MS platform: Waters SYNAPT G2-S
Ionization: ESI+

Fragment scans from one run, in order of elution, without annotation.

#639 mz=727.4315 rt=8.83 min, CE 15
160.9761,3 301.1357,2 305.0197,2 320.8635,2 374.1918,2 388.8416,2 405.8044,3 417.2246,2 421.2111,8 422.2801,2 435.2131,2 454.6896,2 483.2584,3 490.8698,3 502.3226,2 503.3242,2 544.0004,2 551.3048,2 559.3031,2 572.5869,2 579.1639,2 594.2130,2 599.0818,2 600.3021,3 623.3190,3 640.1331,2 646.0281,3 652.5711,3 662.9601,5 683.0472,3 684.8763,3 687.1317,2 690.1945,4 692.4171,2 711.4855,4 727.4250,100

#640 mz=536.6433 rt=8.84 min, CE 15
124.9364,15 147.0791,17 154.0864,25 154.9062,13 185.9475,15 192.8711,22 192.9199,13 196.9596,17 198.9578,12 202.9407,28 207.9658,28 210.9300,26 211.9384,11 212.9294,33 227.1967,17 238.9770,11 240.9538,12 250.9579,18 259.0898,18 264.9838,15 266.9727,15 269.9662,12 271.9649,15 277.8586,12 287.1518,17 314.0095,12 326.0235,12 421.2065,97 482.2641,50 483.0999,14 496.2058,22 496.2211,18 496.2364,22 497.2132,32 498.2666,12 536.6431,100

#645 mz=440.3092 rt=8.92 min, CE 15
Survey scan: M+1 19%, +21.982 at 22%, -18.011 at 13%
117.9606,19 119.0867,27 124.1105,28 126.9829,24 140.0690,26 176.9919,27 183.1213,40 184.8938,27 226.1821,18 239.1791,28 260.1220,19 266.2809,22 267.2858,100 315.1647,35 342.2014,21 365.3652,28 378.4175,33 421.2994,35

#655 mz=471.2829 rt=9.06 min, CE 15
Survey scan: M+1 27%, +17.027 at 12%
120.8905,1 147.0023,3 150.9788,2 164.9891,2 176.9892,2 176.9938,6 195.0004,3 203.0285,2 272.0665,2 278.8538,2 307.1039,2 313.9901,2 327.1338,2 335.1583,2 351.2923,1 354.8260,3 355.2093,3 355.2950,1 373.1396,2 381.0268,1 407.2029,2 410.3295,3 413.2422,2 414.2445,4 415.2312,2 428.2585,2 431.2476,10 431.2588,14 432.2494,2 454.8250,2 471.2797,100

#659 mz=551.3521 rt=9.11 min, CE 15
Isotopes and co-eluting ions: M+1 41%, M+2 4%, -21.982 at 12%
104.0706,9 104.1041,8 104.1098,6 112.0506,6 139.0717,9 147.0292,4 182.0577,7 200.0349,7 207.0876,7 298.3469,6 309.1324,5 315.2648,4 343.1760,6 354.1858,4 389.3801,5 399.1570,5 415.8744,7 416.7066,6 418.3232,6 423.2303,5 435.2172,5 461.5549,6 468.2808,4 479.2331,9 492.3690,8 495.2768,9 495.2856,15 497.1208,6 497.2979,10 499.6651,4 513.3507,5 527.2752,6 531.9402,9 533.2584,9 548.1018,5 551.3481,100

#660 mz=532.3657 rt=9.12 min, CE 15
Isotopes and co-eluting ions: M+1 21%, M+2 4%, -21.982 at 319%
104.1071,100 105.1101,5 109.1023,3 124.9998,31 166.0621,16 184.0739,63 472.2821,5 473.2401,3 516.3748,3 532.3691,3

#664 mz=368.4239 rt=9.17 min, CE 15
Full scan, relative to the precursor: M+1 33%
160.9407,2 170.0968,2 187.0605,3 216.1861,2 257.0800,2 268.7513,2 281.0491,6 321.1514,2 325.2108,3 329.1982,2 368.4252,100

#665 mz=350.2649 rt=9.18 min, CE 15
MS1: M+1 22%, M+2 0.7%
103.0737,47 181.1020,30 182.9003,40 214.1084,32 272.1334,45 272.1934,53 277.1684,30 298.1544,64 304.2629,100 305.2659,32 309.1986,45 311.2092,55 333.2960,40 338.1791,34

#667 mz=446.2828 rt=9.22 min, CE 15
106.0953,49 124.1664,50 126.0315,32 130.9270,28 151.9686,31 155.9603,32 162.0254,24 163.8585,38 180.1852,48 184.8859,61 188.9333,24 209.8114,32 209.9760,28 222.1173,27 234.2896,28 242.9828,31 265.2440,24 278.7410,27 283.8096,30 296.9741,27 298.7378,31 316.7401,30 322.8580,24 345.1788,27 355.7621,31 366.2503,39 377.7473,31 380.6831,31 392.9305,25 394.2075,28 397.2943,31 402.1951,26 408.8721,28 434.3052,29 436.1228,26 446.2883,100

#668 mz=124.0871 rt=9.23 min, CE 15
108.0811,100 124.0865,97

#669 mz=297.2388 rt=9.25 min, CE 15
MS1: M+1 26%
109.9202,14 125.9730,11 149.0460,20 173.8772,41 184.8891,34 185.1069,18 186.8813,11 187.8728,10 190.9875,16 196.8996,21 198.0043,15 211.0306,10 211.0529,28 216.0912,13 216.8918,16 223.0992,11 228.1335,10 297.2408,100

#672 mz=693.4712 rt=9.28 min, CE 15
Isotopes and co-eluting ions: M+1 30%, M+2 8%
129.8767,1 163.0580,1 169.8231,1 253.0992,1 264.2376,1 279.9720,1 344.0032,1 351.9601,1 390.0258,1 430.9461,1 459.8526,1 463.6646,1 466.1689,1 472.8744,1 495.2792,1 502.5295,1 505.9512,1 511.3025,1 524.5341,1 561.2482,1 565.8932,1 586.5652,1 610.2999,1 643.2764,1 653.6806,1 657.6776,1 662.5834,1 693.4722,100

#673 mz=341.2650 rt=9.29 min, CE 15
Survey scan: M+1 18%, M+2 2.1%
112.9569,5 141.0694,2 184.8839,2 200.8585,4 217.0415,2 225.1128,2 234.1558,4 240.2278,1 240.2338,4 264.1543,3 284.1527,2 295.1543,3 296.1184,3 298.2622,7 304.1920,2 309.1253,4 311.2154,4 321.0603,3 323.1697,2 328.1579,3 341.2644,100

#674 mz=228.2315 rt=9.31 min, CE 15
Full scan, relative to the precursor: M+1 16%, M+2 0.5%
106.0550,57 140.1252,52 148.0866,100 157.0648,33 157.0991,33 173.1078,28 213.1105,56

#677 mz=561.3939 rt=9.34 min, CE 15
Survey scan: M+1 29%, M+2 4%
173.9147,1 207.8470,1 226.8281,1 243.9717,1 248.1677,1 266.1151,1 270.7163,1 274.0304,1 275.3396,1 285.2681,1 294.1224,1 318.8492,1 319.0335,1 340.8649,1 359.7628,1 368.9555,1 368.9999,1 383.1345,1 385.9024,1 417.4944,2 422.9035,1 423.8884,1 442.4871,1 450.6779,1 463.1336,1 473.0569,1 475.4020,1 492.1332,1 495.2583,2 496.1023,1 516.1342,1 516.7231,1 530.2562,1 530.9689,1 556.0111,1 561.3932,100

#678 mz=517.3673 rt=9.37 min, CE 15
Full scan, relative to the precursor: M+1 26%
176.9896,3 184.8882,6 189.0037,4 200.8672,6 215.0869,3 224.0342,3 225.9158,3 233.9805,2 247.0832,2 254.9027,3 275.1341,2 281.0475,3 293.1003,3 309.0805,3 323.1881,3 331.8250,5 334.8416,5 345.7983,3 362.8689,3 372.8758,2 379.4047,5 380.8029,3 385.1803,2 393.2039,2 397.1444,2 419.1977,2 421.7815,2 428.2038,2 431.8269,4 434.7322,2 459.2535,5 459.2807,2 459.4698,3 475.3404,3 497.4960,5 517.3669,100

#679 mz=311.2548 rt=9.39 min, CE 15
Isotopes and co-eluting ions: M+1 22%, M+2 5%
100.9701,41 109.0992,46 134.0205,52 143.0822,80 158.0854,48 165.1019,59 180.9077,78 184.8896,33 192.1273,41 194.1491,41 213.1136,41 224.9060,41 227.1625,59 241.0467,48 245.0467,30 253.1192,43 255.1367,61 267.2653,100 311.2535,33

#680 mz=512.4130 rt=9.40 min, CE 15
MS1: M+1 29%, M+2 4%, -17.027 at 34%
158.9624,15 164.9223,15 166.0845,32 167.1071,18 170.9575,17 180.9889,22 184.0745,26 184.8898,100 185.1167,33 191.9620,28 194.9606,15 203.1029,16 204.9103,46 209.0590,19 216.8347,15 219.0864,25 219.8953,15 232.8118,16 234.9727,25 242.8535,22 246.9990,29 258.8216,19 263.9777,28 283.2633,16 285.1672,20 286.8647,16 312.9389,50 320.8617,17 364.8116,20 376.0030,16 386.7755,27 422.0865,23 443.2677,17 467.2965,23 481.3563,17 497.1694,17

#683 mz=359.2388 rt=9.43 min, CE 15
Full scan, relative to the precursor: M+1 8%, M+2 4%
118.8903,5 119.0870,3 140.0878,3 153.1320,4 174.9610,2 185.1181,3 198.9271,4 203.1324,5 224.0339,4 231.0982,5 240.2718,6 242.0878,5 249.1932,3 252.9170,3 254.1377,6 259.1143,3 267.1389,2 269.0945,4 273.2871,4 281.9522,4 298.8318,7 301.1315,3 302.1429,3 306.2278,2 306.7975,3 307.8357,3 318.6935,2 320.0813,4 320.2188,2 321.1340,4 337.1116,7 342.9852,3 346.0882,7 359.2384,100

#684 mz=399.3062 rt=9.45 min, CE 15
135.0027,2 138.1018,4 140.0693,4 145.0989,4 145.1045,5 221.0049,3 242.0707,3 272.1176,3 277.1066,2 283.2614,2 284.2651,2 307.2465,3 315.1588,5 328.0815,2 341.1769,2 341.2032,4 356.2169,3 366.1893,4 382.3909,3 384.2822,4 392.3833,3 399.3078,100

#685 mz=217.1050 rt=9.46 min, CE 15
105.0702,39 115.0554,35 128.0620,43 134.0997,57 143.0714,41 145.0764,41 146.0741,39 147.1153,39 151.1090,35 154.0644,80 157.0923,57 160.0965,35 161.0589,35 162.1652,33 175.1163,100 176.0830,87 177.1052,57 178.0779,48 178.1219,43 187.0254,35 202.0918,35 203.1420,41 217.1011,55 217.1078,36

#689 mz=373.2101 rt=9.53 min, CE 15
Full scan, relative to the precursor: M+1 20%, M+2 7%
154.9046,16 162.0334,19 170.0583,16 173.1178,34 174.1309,18 191.0633,25 203.0607,24 210.1172,22 217.0740,18 232.9843,34 245.1069,18 254.0696,27 273.2559,17 283.0948,30 283.2649,22 287.1346,17 288.1531,22 292.1489,21 327.2213,40 327.2307,100 328.2212,33 334.1691,16 355.0728,80 359.2844,53

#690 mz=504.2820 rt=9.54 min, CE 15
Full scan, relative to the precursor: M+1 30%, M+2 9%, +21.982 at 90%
109.1015,53 124.9984,82 148.9244,43 184.0704,43 184.8566,46 202.8865,51 213.0087,63 222.0931,60 240.0947,77 258.8137,40 276.1197,77 289.1453,49 291.0155,100 296.0524,57 299.0854,46 311.1263,69 328.8683,91 344.8423,80 346.7834,71 349.1807,60 371.0616,54 371.7984,51 373.2325,69 391.2067,43 410.1654,54 430.3116,57 432.3817,54 440.3108,66 464.2739,49 486.3282,57

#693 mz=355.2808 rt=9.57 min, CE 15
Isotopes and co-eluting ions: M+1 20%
103.0761,1 133.1027,1 139.0756,1 159.0703,1 167.1312,1 184.1030,1 192.1372,1 201.8621,1 201.9846,1 223.1094,1 231.1209,1 239.1557,1 240.9875,1 256.2078,1 257.1654,1 270.0150,1 272.1618,1 295.0905,1 299.7952,2 300.0538,2 304.8509,1 307.9056,3 314.8311,2 317.2483,1 320.2169,1 342.3812,1 355.2805,100

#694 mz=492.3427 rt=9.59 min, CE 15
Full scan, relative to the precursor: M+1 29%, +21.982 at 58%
117.0672,3 208.0580,3 254.2223,5 263.2383,3 264.1221,4 270.3110,4 273.2106,3 280.1135,3 286.2464,3 315.3879,6 320.3308,100 320.7168,11 320.9764,4 321.3361,25 333.3127,4 338.3415,40 339.1516,3 339.3451,15 341.1339,4 349.2090,3 358.7500,5 361.3077,3 388.2856,3 398.4544,8 417.9113,3 418.3083,4 429.3874,3 432.1315,4 447.0677,6 451.3117,4 453.3015,3 474.3278,10 474.3395,4 475.1222,3 492.3362,14 492.3472,15

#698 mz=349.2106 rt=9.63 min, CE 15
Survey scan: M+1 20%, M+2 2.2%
108.9595,100 112.9593,31 115.0947,33 124.1216,46 134.0686,21 144.0892,65 146.9129,24 148.0847,26 154.0502,42 176.0714,40 184.8937,36 197.0053,26 224.8627,21 230.1395,24 266.9473,31 271.1560,25 297.9658,33 301.7403,44 306.1448,21 306.1743,47 307.1360,47 309.0947,21 314.1372,40 326.0613,21 342.9212,24 345.7071,29 349.2130,57

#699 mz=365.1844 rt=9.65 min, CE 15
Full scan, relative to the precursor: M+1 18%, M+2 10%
170.9414,33 173.0539,38 179.9885,48 184.0624,34 184.8848,48 190.1611,34 195.9724,38 202.0021,26 203.0498,45 239.7675,34 244.2369,100 249.2614,26 280.7255,40 287.2738,31 292.1844,34 296.0336,38 296.8708,24 309.1101,45 311.0886,45 311.1810,52 323.8644,38 324.1711,31 330.0777,43 335.3005,55 342.6682,38

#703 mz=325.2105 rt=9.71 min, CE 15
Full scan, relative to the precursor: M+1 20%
117.0584,38 153.9642,30 162.1944,25 165.0447,15 171.1230,14 176.1179,19 210.2412,12 211.1309,17 215.8885,18 216.1269,27 217.9531,31 219.1444,13 238.8953,33 244.1257,16 244.1635,17 251.0478,20 256.2516,22 258.1759,13 266.0987,29 267.2147,18 278.7098,12 279.1223,12 282.1412,28 282.8387,25 297.0885,40 308.1190,15 308.2887,29 318.6839,14 325.2117,100

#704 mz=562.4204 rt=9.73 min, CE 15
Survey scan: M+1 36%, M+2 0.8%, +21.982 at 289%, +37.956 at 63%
104.1068,55 124.0749,13 124.9961,6 125.0007,31 166.0635,31 181.0232,4 182.0301,10 184.0684,12 184.0735,21 186.8903,6 187.0049,6 198.8623,6 218.0718,8 258.8189,5 271.8571,4 345.1864,7 358.1559,6 358.1667,6 374.2043,8 383.0185,6 391.1636,8 405.2717,7 415.2679,10 419.2760,6 419.8402,6 422.2706,12 457.8167,6 459.8222,4 501.2672,27 503.2933,7 503.5475,7 506.2281,16 516.0779,5 545.4061,19 555.1450,7 562.4194,100

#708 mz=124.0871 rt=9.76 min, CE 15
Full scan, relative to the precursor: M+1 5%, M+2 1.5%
108.0634,56 124.0886,100

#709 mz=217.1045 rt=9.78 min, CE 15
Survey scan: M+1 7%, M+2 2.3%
123.0788,100 134.0699,43 141.9240,98 143.0650,45 146.0979,43 151.0344,79 163.0376,36 184.2370,48 201.0928,33

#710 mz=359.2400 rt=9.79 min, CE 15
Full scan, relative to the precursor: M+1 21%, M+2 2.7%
110.9296,2 119.0881,5 147.0783,3 150.0699,2 169.9885,3 188.1199,4 194.1865,3 200.1084,3 224.9509,3 228.1992,3 247.7192,4 250.1139,6 257.1410,5 269.8728,3 279.0583,3 280.1254,4 293.1905,2 294.1434,2 309.1604,3 325.9780,2 329.0645,2 330.2551,4 331.6882,7 332.3001,3 339.2175,2 344.2418,3 345.2265,2 359.2403,100

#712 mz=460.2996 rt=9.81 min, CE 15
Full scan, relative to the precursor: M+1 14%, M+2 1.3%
107.0476,31 134.1078,40 142.0542,30 183.1767,32 200.1551,33 201.1006,34 216.2166,57 218.1493,31 218.2234,31 256.1466,41 272.8952,38 287.9810,39 290.8380,41 292.8683,31 297.7195,29 302.0142,43 303.9957,60 314.8971,37 321.8627,44 330.1800,35 354.0080,50 367.8248,29 373.2748,31 374.2320,41 378.3845,31 390.7618,33 400.7394,30 408.9582,32 416.1630,29 419.3702,48 423.1693,48 425.3257,33 425.3524,46 429.3683,41 455.6962,32 460.2977,100

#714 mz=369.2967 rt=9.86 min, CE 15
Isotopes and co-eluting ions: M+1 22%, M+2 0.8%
105.0696,6 153.0511,4 168.9831,7 200.8618,6 228.0197,8 228.1387,5 240.1366,8 245.1891,10 255.2310,6 267.0014,6 274.3070,5 278.2863,9 283.2638,6 311.1300,12 311.2927,5 312.1263,8 369.2977,100

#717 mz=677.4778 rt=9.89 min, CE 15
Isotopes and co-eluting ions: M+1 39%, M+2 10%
128.8310,1 162.1857,2 176.9924,1 196.8127,1 200.8665,2 274.2273,1 275.8934,1 277.0393,1 284.1893,2 287.1184,1 299.2061,2 320.2067,1 325.7148,1 362.7502,1 363.7575,2 364.9069,1 393.3518,1 400.9333,2 420.5151,1 459.1459,1 459.3440,1 509.3943,1 510.2953,1 522.8826,2 530.1744,2 541.8243,1 557.0135,2 566.8433,1 567.6191,2 570.8973,2 592.9044,1 595.9304,1 599.0545,1 622.0606,1 637.7278,1 677.4764,100

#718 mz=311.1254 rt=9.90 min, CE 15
114.8375,39 131.0993,39 154.8120,43 159.0982,45 184.8908,27 192.0934,100 198.0993,33 198.1269,51 214.8916,37 227.2022,39 227.2812,27 236.2414,80 245.1129,29 256.2096,37 259.8751,47 261.1447,33 263.8890,69 283.1021,35 286.3222,37 304.9716,43 309.3380,43

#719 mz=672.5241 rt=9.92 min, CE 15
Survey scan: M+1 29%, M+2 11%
155.1182,53 175.1562,43 182.8936,51 200.8619,30 223.0899,55 231.0568,45 253.1056,47 315.2287,34 339.1957,55 348.7496,57 367.3549,81 377.7623,32 397.2305,36 400.6658,40 417.8722,53 419.3137,36 428.3055,32 447.3001,70 453.3530,49 489.1130,57 512.3760,79 531.3524,40 549.1073,89 561.4713,53 576.8093,49 582.6115,36 593.4565,51 601.3981,32 604.3192,55 606.2764,32 615.4858,47 631.0250,49 640.9794,72 641.3215,100 650.8904,60 672.5154,40

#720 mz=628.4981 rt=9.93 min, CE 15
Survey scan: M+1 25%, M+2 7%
133.0860,35 142.0810,56 174.9784,19 230.8788,26 236.9165,35 249.1010,29 257.0815,32 291.8294,86 320.2028,24 348.2165,21 377.2379,43 377.2457,28 380.0909,39 435.2177,28 437.3203,49 487.3075,26 495.3391,31 514.2230,50 517.3077,22 521.1466,25 550.3370,21 588.2100,21 611.3953,100 628.5021,28

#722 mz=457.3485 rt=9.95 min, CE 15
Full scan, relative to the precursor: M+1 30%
156.9337,1 213.1907,1 214.0100,1 256.2180,1 269.0366,1 285.8238,1 295.8896,1 336.1717,1 337.2607,1 372.1517,1 391.4238,1 451.2548,1 457.3487,100

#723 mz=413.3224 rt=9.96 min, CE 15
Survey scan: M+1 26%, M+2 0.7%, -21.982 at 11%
100.0712,1 191.1000,1 214.1777,1 301.1470,1 413.3221,100
